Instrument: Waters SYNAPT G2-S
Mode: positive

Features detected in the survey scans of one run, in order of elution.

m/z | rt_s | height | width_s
98.973 | 344 | 4.7e3 | 366
419.574 | 344 | 4.3e2 | 10
283.168 | 345 | 5.5e2 | 12
507.990 | 347 | 5.2e2 | 5
384.555 | 349 | 7.4e2 | 9
82.996 | 349 | 5.8e2 | 14
339.218 | 351 | 5.6e2 | 7
194.113 | 353 | 6.3e2 | 10
327.193 | 367 | 5.5e2 | 8
194.114 | 369 | 5.8e2 | 9
82.996 | 370 | 6.6e2 | 4
271.195 | 374 | 6.3e2 | 11
768.102 | 376 | 9.0e2 | 10
312.220 | 378 | 6.1e2 | 5
124.021 | 383 | 1.1e3 | 10
124.022 | 389 | 9.3e2 | 13
194.113 | 392 | 6.6e2 | 46
481.601 | 392 | 4.6e2 | 8
275.042 | 397 | 8.1e2 | 13
280.090 | 398 | 8.0e2 | 27
384.555 | 399 | 6.6e2 | 11
136.058 | 399 | 6.1e2 | 15
459.588 | 401 | 1.0e3 | 6
918.161 | 402 | 8.2e2 | 8
432.269 | 403 | 6.8e2 | 4
443.575 | 404 | 4.8e2 | 4
443.571 | 407 | 4.7e2 | 10
768.111 | 413 | 6.2e2 | 6
275.041 | 417 | 4.4e2 | 14
476.294 | 418 | 7.0e2 | 9
384.555 | 419 | 5.7e2 | 9
507.992 | 419 | 4.8e2 | 6
150.110 | 420 | 5.8e2 | 4
139.999 | 423 | 7.7e2 | 11
520.320 | 428 | 7.6e2 | 11
395.241 | 428 | 4.6e2 | 13
564.346 | 433 | 6.5e2 | 8
564.340 | 434 | 5.0e2 | 18
608.370 | 439 | 5.9e2 | 10
652.396 | 445 | 5.3e2 | 7
